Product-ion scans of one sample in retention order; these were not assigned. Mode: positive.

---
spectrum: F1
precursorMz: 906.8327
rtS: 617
productMz: [226.951,362.923,430.914,294.936,430.855,498.884,135.001,227.958,216.922,431.898,158.963,362.861,228.946,566.889,363.935,270.971,431.930,634.891,336.911,404.914,260.933]
relInt: [1.00,0.45,0.25,0.16,0.07,0.06,0.05,0.05,0.05,0.05,0.04,0.04,0.04,0.04,0.04,0.04,0.04,0.03,0.03,0.03,0.03]

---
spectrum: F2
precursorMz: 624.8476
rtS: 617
productMz: [622.027,226.951,216.921,158.967,623.029,540.010,415.955,158.944,455.984,218.917,477.988,475.994,413.977,558.034,411.966,393.951,176.063,559.014,135.006,352.901,456.985,238.940,373.962,478.999,541.041,423.242]
relInt: [1.00,0.54,0.53,0.21,0.20,0.15,0.09,0.08,0.07,0.07,0.07,0.07,0.06,0.05,0.05,0.05,0.05,0.04,0.04,0.04,0.04,0.03,0.03,0.03,0.03,0.03]

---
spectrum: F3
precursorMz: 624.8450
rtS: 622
productMz: [622.026,226.951,216.923,158.966,540.006,200.954,218.920,623.032,621.901,558.007,289.941,393.961,331.952,475.996,159.969,352.893,287.938,413.977,309.946,539.916,354.955,477.990,135.005,270.975,395.941,227.930,422.243,421.238,256.882,455.997,560.031,294.936,354.891,215.030]
relInt: [1.00,0.49,0.38,0.17,0.17,0.16,0.12,0.11,0.09,0.08,0.07,0.07,0.07,0.06,0.05,0.05,0.05,0.04,0.04,0.04,0.04,0.04,0.04,0.04,0.04,0.03,0.03,0.03,0.03,0.03,0.03,0.03,0.03,0.03]

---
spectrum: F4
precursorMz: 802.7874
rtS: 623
productMz: [226.950,158.965,200.955,270.984,294.934,362.931,430.911,336.922,244.981,184.079,216.926,362.892,176.064,498.901,526.246,256.951,215.076,230.985,396.926,132.986,260.939,134.021,398.921,270.024,270.937,226.887,534.860,202.010,344.867,243.944,216.897,218.920,324.868,626.843,463.026]
relInt: [1.00,0.31,0.15,0.11,0.10,0.09,0.09,0.07,0.07,0.07,0.06,0.05,0.05,0.05,0.04,0.04,0.04,0.04,0.04,0.04,0.04,0.04,0.04,0.03,0.03,0.03,0.03,0.03,0.03,0.03,0.03,0.03,0.03,0.03,0.03]

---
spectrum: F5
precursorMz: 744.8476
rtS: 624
productMz: [200.953,270.976,226.952,336.925,404.910,135.004,158.964,362.925,338.963,216.926,336.855,270.929,201.960,294.928,359.212,637.654,264.893]
relInt: [1.00,0.52,0.42,0.29,0.13,0.13,0.11,0.11,0.07,0.06,0.06,0.05,0.05,0.05,0.04,0.04,0.04]

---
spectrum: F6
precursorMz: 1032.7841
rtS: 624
productMz: [226.951,362.921,420.886,430.910,352.901,200.954,556.866,158.966,488.874,270.979,227.953,216.921,294.944,422.891,353.898,558.850,692.828,498.885,488.836,422.859,624.849,763.931,431.925,559.931,336.933,472.908,490.873,558.922,410.858,760.838,326.216,693.880,353.084,507.144,150.983,242.041]
relInt: [1.00,0.39,0.29,0.25,0.22,0.19,0.16,0.15,0.14,0.13,0.13,0.13,0.12,0.11,0.11,0.10,0.09,0.09,0.08,0.08,0.08,0.08,0.08,0.07,0.07,0.07,0.07,0.07,0.06,0.06,0.06,0.06,0.06,0.06,0.06,0.06]

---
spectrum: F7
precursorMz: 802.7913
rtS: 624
productMz: [226.951,200.950,158.966,216.922,362.927,270.978,430.909,294.942,336.922,227.958,404.891,394.888,420.885,472.907,184.068,338.946,260.955,256.915,303.174,463.181,442.092,461.966,158.946,511.926,256.957,352.908,533.005,556.874,129.166]
relInt: [1.00,0.17,0.14,0.14,0.13,0.10,0.09,0.07,0.07,0.07,0.06,0.06,0.05,0.05,0.04,0.04,0.04,0.03,0.03,0.03,0.03,0.03,0.03,0.03,0.03,0.03,0.03,0.03,0.03]

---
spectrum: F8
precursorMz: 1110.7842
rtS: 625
productMz: [226.951,430.911,362.922,566.888,294.940,498.905,634.881,158.962,702.883,770.808,336.940,216.918,770.852,838.808,715.174,500.916,226.888,270.974,337.941,200.952,358.936,135.004,567.893,703.896,499.911,838.867,502.939,420.898,382.959,422.887,702.808,352.895,389.863,689.939,705.932,218.919]
relInt: [1.00,0.91,0.50,0.28,0.28,0.22,0.20,0.14,0.13,0.09,0.09,0.09,0.08,0.08,0.08,0.08,0.07,0.07,0.07,0.07,0.07,0.07,0.07,0.07,0.06,0.06,0.06,0.06,0.06,0.06,0.06,0.06,0.06,0.06,0.06,0.05]

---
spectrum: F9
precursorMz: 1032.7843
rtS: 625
productMz: [226.948,420.879,430.912,352.889,362.925,488.862,158.963,200.954,556.847,270.980,294.930,216.916,498.905,269.989,422.879,624.813,422.943,566.883,442.948,760.839,624.857,447.891,406.954,292.973,420.824,472.905,568.906,418.909,632.831,352.754]
relInt: [1.00,0.31,0.22,0.21,0.21,0.16,0.12,0.12,0.11,0.10,0.09,0.09,0.08,0.08,0.07,0.06,0.06,0.06,0.06,0.06,0.05,0.05,0.05,0.05,0.04,0.04,0.04,0.04,0.04,0.04]

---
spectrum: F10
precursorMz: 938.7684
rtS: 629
productMz: [226.953,158.963,362.922,200.947,430.909,294.932,270.974,336.927,430.868,404.916,216.915,420.879,226.894,464.916,406.953,363.937,530.860,396.865,498.877,600.845,135.001,528.829,362.864,437.176,601.343,558.863,326.894,598.941,787.862,365.044,397.081,422.886,530.822,227.950,468.969,602.862]
relInt: [1.00,0.35,0.17,0.14,0.13,0.13,0.13,0.12,0.10,0.09,0.09,0.07,0.07,0.06,0.06,0.06,0.06,0.06,0.06,0.06,0.06,0.05,0.05,0.05,0.05,0.05,0.05,0.05,0.05,0.04,0.04,0.04,0.04,0.04,0.04,0.04]

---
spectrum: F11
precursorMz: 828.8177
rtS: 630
productMz: [226.952,216.925,352.898,362.924,420.883,200.953,430.919,158.967,218.923,294.939,336.936,270.973,422.872,488.879,216.897,284.905,176.074,295.934,282.888,498.913,362.873,354.868,158.944,642.504,184.083,227.954,542.935,352.839,203.100,284.996,463.169,421.917,326.833,524.854,612.698,825.528]
relInt: [1.00,0.37,0.19,0.16,0.15,0.14,0.12,0.12,0.08,0.08,0.08,0.07,0.06,0.06,0.06,0.05,0.05,0.05,0.05,0.05,0.04,0.04,0.04,0.04,0.04,0.04,0.03,0.03,0.03,0.03,0.03,0.03,0.03,0.03,0.03,0.03]

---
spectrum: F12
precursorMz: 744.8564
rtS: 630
productMz: [200.954,226.955,336.928,270.978,678.601,135.003,158.962,678.565,216.920,404.915,679.607,678.511,268.931,362.927,221.053,158.031,412.833,244.980,410.863,202.998,472.922]
relInt: [1.00,0.51,0.36,0.34,0.23,0.13,0.12,0.12,0.09,0.08,0.07,0.07,0.06,0.06,0.05,0.05,0.05,0.04,0.04,0.04,0.04]

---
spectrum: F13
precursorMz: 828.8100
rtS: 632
productMz: [226.951,216.921,352.895,362.919,294.942,420.882,158.964,218.921,134.994,270.974,430.913,422.878,352.843,336.916,354.898,284.910,216.877,472.882,200.950,286.046,226.777,231.074,286.994,530.871,556.854,218.879,292.982,350.992,286.905,166.103,282.886,825.756,227.951,642.466,283.002,348.006]
relInt: [1.00,0.49,0.33,0.14,0.14,0.13,0.13,0.11,0.09,0.08,0.08,0.06,0.06,0.06,0.06,0.06,0.06,0.05,0.05,0.05,0.05,0.05,0.04,0.04,0.04,0.04,0.04,0.04,0.04,0.04,0.04,0.04,0.04,0.04,0.04,0.04]

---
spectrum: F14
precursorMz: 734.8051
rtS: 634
productMz: [226.952,158.965,294.937,200.946,362.926,216.927,270.967,134.997,256.951,430.919,691.500,260.949,227.953,134.966,218.926,191.020,252.873,298.021,396.892,362.875,425.866,258.890]
relInt: [1.00,0.38,0.16,0.14,0.13,0.10,0.09,0.09,0.08,0.07,0.07,0.05,0.05,0.05,0.05,0.05,0.05,0.05,0.04,0.04,0.04,0.04]

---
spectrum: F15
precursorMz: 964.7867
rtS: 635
productMz: [226.949,158.966,362.911,216.925,420.879,294.937,352.895,490.866,354.887,430.922,498.906,200.947,488.871,270.978,624.839,692.845,624.868,430.858,556.844,490.907,422.870,421.892,218.905,489.171,703.828,284.910,264.266,338.975,362.842,134.999,298.027,352.786,892.608]
relInt: [1.00,0.31,0.25,0.24,0.22,0.21,0.20,0.16,0.14,0.13,0.13,0.13,0.12,0.12,0.09,0.09,0.09,0.08,0.08,0.08,0.07,0.07,0.07,0.07,0.06,0.06,0.06,0.06,0.06,0.06,0.05,0.05,0.05]

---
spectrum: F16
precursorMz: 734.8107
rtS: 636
productMz: [226.949,270.976,362.925,158.962,216.923,294.934,430.911,227.956,135.001,260.953,326.899,244.972,200.941,228.945,325.189,324.911,258.928]
relInt: [1.00,0.22,0.15,0.12,0.09,0.08,0.07,0.06,0.06,0.06,0.05,0.05,0.05,0.05,0.04,0.04,0.04]

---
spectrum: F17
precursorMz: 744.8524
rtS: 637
productMz: [200.951,226.953,270.975,336.934,336.914,158.961,678.588,362.921,269.990,617.562,268.933,679.592,134.990,404.916,336.861,204.064,218.982,319.027,226.904,406.954,232.955,271.970,383.873,660.993,272.032,232.084,338.928,355.907]
relInt: [1.00,0.28,0.25,0.24,0.15,0.13,0.09,0.09,0.07,0.07,0.06,0.06,0.05,0.05,0.05,0.04,0.04,0.04,0.04,0.04,0.04,0.04,0.04,0.04,0.04,0.04,0.04,0.04]

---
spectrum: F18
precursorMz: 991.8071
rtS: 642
productMz: [226.947,294.941,158.967,447.906,243.949,362.933,430.915,216.922,270.976,430.889,515.917,200.931,311.929,362.887,718.847,227.953,380.903,464.180,310.996,244.983,315.011,379.918,868.705,498.880,478.840,308.953,557.853,357.099,226.905,465.909,174.954,527.025,352.907,542.111,722.708]
relInt: [1.00,0.18,0.16,0.11,0.11,0.11,0.10,0.10,0.09,0.08,0.08,0.08,0.07,0.07,0.07,0.07,0.06,0.06,0.06,0.06,0.06,0.06,0.05,0.05,0.05,0.05,0.05,0.05,0.05,0.05,0.05,0.05,0.05,0.05,0.05]

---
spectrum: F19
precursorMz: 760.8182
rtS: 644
productMz: [226.950,216.922,158.966,352.895,218.916,362.926,420.883,200.951,294.939,336.920,284.895,270.967,120.007,488.884,135.006,350.982,175.034,317.990,158.829]
relInt: [1.00,0.45,0.26,0.23,0.21,0.18,0.14,0.10,0.08,0.06,0.06,0.06,0.06,0.05,0.05,0.05,0.05,0.05,0.05]

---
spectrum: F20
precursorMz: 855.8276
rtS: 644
productMz: [226.951,158.964,243.941,135.004,362.926,336.928,430.924,379.917,200.947,447.902,379.864,447.870,721.594,315.001,216.921,294.939,175.033,378.903,226.910,498.898,459.004,312.037,721.520,311.922,161.026,133.999,314.959,242.955,176.053,311.993,285.910,583.852,284.899]
relInt: [1.00,0.46,0.18,0.16,0.15,0.14,0.14,0.12,0.12,0.11,0.11,0.11,0.11,0.11,0.11,0.10,0.09,0.09,0.08,0.08,0.08,0.08,0.07,0.07,0.07,0.06,0.06,0.06,0.06,0.06,0.06,0.06,0.06]

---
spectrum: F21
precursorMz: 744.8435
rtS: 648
productMz: [200.952,270.974,226.952,336.923,135.008,134.985,216.927,158.960,338.976,304.967,362.910,200.896,202.985]
relInt: [1.00,0.50,0.42,0.24,0.10,0.08,0.08,0.07,0.06,0.05,0.05,0.05,0.05]

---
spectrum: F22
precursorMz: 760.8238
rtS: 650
productMz: [226.951,216.922,158.964,218.914,200.954,352.903,294.926,420.863,336.931,362.909,283.978,695.557,692.607,134.976,270.970,352.865,352.824,354.904,132.986,135.001,489.002,287.007,227.954,420.112,421.189,420.983]
relInt: [1.00,0.37,0.32,0.28,0.12,0.11,0.09,0.08,0.08,0.08,0.07,0.06,0.06,0.06,0.06,0.06,0.06,0.06,0.05,0.05,0.05,0.05,0.04,0.04,0.04,0.04]

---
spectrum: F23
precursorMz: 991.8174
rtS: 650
productMz: [226.948,447.897,420.882,362.914,430.909,158.965,294.932,312.041,226.895,200.947,313.028,135.005,227.956,406.937,650.862,132.992,314.986,362.881,310.929,270.973,435.099,404.890,244.978,270.938,243.938,336.942,498.901,380.957,448.916,651.878,515.904,444.914,311.016,379.909,218.897,243.921]
relInt: [1.00,0.21,0.15,0.14,0.13,0.12,0.12,0.12,0.11,0.11,0.11,0.11,0.10,0.10,0.09,0.09,0.08,0.08,0.08,0.08,0.08,0.08,0.08,0.08,0.07,0.07,0.07,0.06,0.06,0.06,0.06,0.06,0.06,0.06,0.06,0.06]

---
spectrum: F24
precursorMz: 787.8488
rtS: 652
productMz: [226.951,243.944,200.952,270.975,158.964,294.936,312.038,244.983,184.076,379.923,721.570,430.916,134.996,362.911,227.956,298.027,312.980,472.894,311.017,218.893,352.893,446.885,518.876,718.628,175.956,423.948,132.995,193.098,245.970,722.572,447.890,258.940,280.904]
relInt: [1.00,0.35,0.27,0.24,0.23,0.18,0.13,0.12,0.10,0.10,0.09,0.09,0.09,0.08,0.08,0.08,0.07,0.07,0.07,0.07,0.06,0.06,0.06,0.06,0.06,0.06,0.06,0.06,0.06,0.06,0.05,0.05,0.05]

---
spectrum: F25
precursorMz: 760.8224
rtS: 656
productMz: [226.951,216.925,158.965,352.895,200.951,693.600,692.604,354.891,218.921,227.955,162.054,270.983,226.878,362.923,216.882,218.880,284.914,320.995,226.900,269.949,135.002,228.958,284.997,420.874,294.942,479.161]
relInt: [1.00,0.60,0.23,0.22,0.20,0.16,0.12,0.12,0.10,0.10,0.09,0.09,0.08,0.07,0.07,0.06,0.06,0.06,0.06,0.05,0.05,0.05,0.05,0.05,0.05,0.05]

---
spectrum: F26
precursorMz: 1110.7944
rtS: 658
productMz: [226.951,430.911,362.924,498.901,158.962,566.865,634.883,294.943,702.873,336.918,431.922,770.898,702.818,430.809,430.839,378.922,838.859,566.755,568.878,498.801,704.849,1092.892,363.902,540.887,770.835,418.927,473.939,634.823,366.996,787.832,806.493,270.964,518.927,336.951,346.983]
relInt: [1.00,0.67,0.55,0.49,0.27,0.24,0.23,0.17,0.13,0.12,0.10,0.09,0.08,0.08,0.07,0.07,0.07,0.07,0.07,0.07,0.06,0.06,0.06,0.06,0.06,0.05,0.05,0.05,0.05,0.05,0.05,0.05,0.05,0.05,0.05]

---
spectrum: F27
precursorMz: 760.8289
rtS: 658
productMz: [226.951,158.959,216.924,270.978,692.622,352.888,284.907,420.887,218.915,227.958,430.907,228.961,200.959,218.894,695.527,336.924,362.914,693.620,362.947,692.520,294.942,354.898,200.934,268.972,324.913,135.003,134.901,284.976,334.925]
relInt: [1.00,0.37,0.35,0.23,0.19,0.16,0.12,0.12,0.12,0.11,0.10,0.10,0.09,0.09,0.08,0.08,0.08,0.08,0.07,0.07,0.07,0.07,0.06,0.06,0.06,0.06,0.05,0.05,0.05]

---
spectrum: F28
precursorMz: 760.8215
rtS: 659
productMz: [226.947,216.923,158.962,692.622,218.917,270.971,200.951,216.897,693.616,200.929,421.222,354.897,149.023,354.971,284.910,352.881,226.892,430.898,362.924,486.975,336.895,279.133]
relInt: [1.00,0.25,0.21,0.15,0.14,0.14,0.13,0.12,0.11,0.11,0.11,0.09,0.09,0.08,0.08,0.08,0.07,0.07,0.06,0.06,0.06,0.06]

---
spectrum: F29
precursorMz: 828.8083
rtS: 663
productMz: [226.950,158.960,218.922,352.883,216.916,362.933,200.940,420.887,270.983,430.914,264.269,692.586,284.988,294.929,227.944,294.887,693.626,404.928,630.596,422.838,134.931,216.884,354.898,351.940,134.976,566.880,284.950,349.968,135.000,437.185,312.040,216.852,268.966,298.916,405.920]
relInt: [1.00,0.20,0.16,0.15,0.15,0.15,0.13,0.13,0.11,0.10,0.09,0.07,0.06,0.06,0.06,0.06,0.06,0.06,0.06,0.05,0.05,0.05,0.05,0.05,0.05,0.04,0.04,0.04,0.04,0.04,0.04,0.04,0.04,0.04,0.04]

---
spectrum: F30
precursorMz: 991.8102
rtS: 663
productMz: [226.948,362.926,294.935,447.895,430.923,270.982,379.923,314.006,312.023,228.949,430.891,158.964,243.937,379.886,404.917,515.865,770.836,244.973,364.924,448.949,336.931,378.916,176.068,240.896,634.870,475.993,652.904,329.228,406.932,317.855]
relInt: [1.00,0.34,0.19,0.18,0.17,0.14,0.14,0.10,0.10,0.09,0.09,0.09,0.09,0.08,0.08,0.07,0.07,0.07,0.07,0.06,0.06,0.06,0.06,0.06,0.06,0.05,0.05,0.05,0.05,0.05]

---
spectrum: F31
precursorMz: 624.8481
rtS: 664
productMz: [622.029,226.952,623.040,539.996,158.967,200.946,393.976,135.002,477.995,216.920,218.919,621.921,477.943,455.987,558.003,351.960,415.955,187.956,331.952,146.984,621.805,558.049,494.007,299.194,541.015,218.891,226.869,373.950,362.925,148.035,414.961,287.944,226.910,229.973,411.984,268.933]
relInt: [1.00,0.54,0.31,0.22,0.21,0.13,0.11,0.11,0.10,0.10,0.10,0.09,0.09,0.08,0.08,0.07,0.06,0.06,0.06,0.06,0.06,0.05,0.05,0.05,0.05,0.05,0.05,0.05,0.05,0.04,0.04,0.04,0.04,0.04,0.04,0.04]

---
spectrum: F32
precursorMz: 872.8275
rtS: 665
productMz: [226.951,362.927,430.918,158.957,270.973,869.689,294.939,464.911,336.938,200.954,770.846,498.895,394.896,870.689,568.961,702.885,777.830,430.853,869.635,363.925,172.037]
relInt: [1.00,0.37,0.35,0.18,0.12,0.11,0.10,0.09,0.09,0.07,0.06,0.06,0.06,0.06,0.06,0.06,0.06,0.05,0.05,0.05,0.05]

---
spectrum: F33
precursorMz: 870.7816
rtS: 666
productMz: [226.951,362.924,158.964,294.938,430.910,270.974,868.700,135.001,498.909,200.957,243.945,120.987,227.954,132.991,392.933,394.934,383.166,363.904,326.890,472.889,175.032,325.192,392.892]
relInt: [1.00,0.18,0.15,0.12,0.10,0.10,0.10,0.08,0.08,0.05,0.05,0.05,0.04,0.04,0.04,0.04,0.04,0.04,0.04,0.03,0.03,0.03,0.03]

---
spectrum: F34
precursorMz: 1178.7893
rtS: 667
productMz: [430.916,226.950,362.920,566.890,498.898,702.859,770.856,294.941,634.869,634.819,838.810,498.835,906.832,881.720,635.892,702.803,216.921,587.579,135.004,662.644,432.898,770.786,338.948,379.936]
relInt: [1.00,0.85,0.47,0.36,0.36,0.25,0.23,0.20,0.20,0.11,0.09,0.08,0.08,0.07,0.06,0.06,0.06,0.06,0.06,0.05,0.05,0.05,0.05,0.05]

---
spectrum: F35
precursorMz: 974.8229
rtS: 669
productMz: [226.951,362.925,430.916,294.932,498.905,566.887,158.959,634.875,431.928,430.807,838.852,432.918,135.002,363.920,702.867]
relInt: [1.00,0.63,0.45,0.23,0.15,0.13,0.10,0.07,0.06,0.04,0.04,0.04,0.04,0.03,0.03]

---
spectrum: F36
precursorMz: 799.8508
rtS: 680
productMz: [226.952,158.967,294.940,362.929,135.004,200.952,254.968,392.882,324.893,364.936,184.070,430.905,241.080,362.899,281.003,312.007]
relInt: [1.00,0.22,0.16,0.12,0.11,0.08,0.06,0.06,0.06,0.06,0.05,0.05,0.05,0.05,0.05,0.05]

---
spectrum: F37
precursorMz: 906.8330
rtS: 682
productMz: [226.952,362.926,430.914,294.935,158.964,498.906,227.955]
relInt: [1.00,0.29,0.20,0.12,0.09,0.07,0.04]

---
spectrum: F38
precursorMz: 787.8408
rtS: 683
productMz: [226.950,270.971,158.962,135.001,244.979,362.932,243.946,175.034,446.000,294.945,184.077,311.937,447.892,311.015,315.001,312.037,338.961,362.904,291.860,280.913,238.942,107.962,242.933,599.155,430.904]
relInt: [1.00,0.19,0.18,0.12,0.11,0.10,0.10,0.09,0.09,0.09,0.09,0.08,0.08,0.08,0.07,0.07,0.06,0.06,0.06,0.06,0.06,0.05,0.05,0.05,0.05]

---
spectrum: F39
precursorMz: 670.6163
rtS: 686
productMz: [226.950,226.916,158.959,311.299,243.961,311.270,313.307,231.128,295.943,498.895,566.912,362.911,174.053]
relInt: [1.00,0.28,0.25,0.18,0.16,0.13,0.10,0.09,0.09,0.09,0.08,0.08,0.08]

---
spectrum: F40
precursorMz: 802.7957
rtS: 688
productMz: [226.953,670.614,362.918,158.966,671.615,200.948,430.900,270.972,431.926,294.925,325.197,460.880,257.028,176.072,461.197,175.047,255.976,326.904,184.078,177.045,488.889,498.915]
relInt: [1.00,0.72,0.22,0.19,0.14,0.13,0.13,0.11,0.08,0.08,0.07,0.07,0.06,0.06,0.06,0.06,0.06,0.05,0.05,0.05,0.05,0.05]

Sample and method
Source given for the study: animalia
MS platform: maXis
Preparation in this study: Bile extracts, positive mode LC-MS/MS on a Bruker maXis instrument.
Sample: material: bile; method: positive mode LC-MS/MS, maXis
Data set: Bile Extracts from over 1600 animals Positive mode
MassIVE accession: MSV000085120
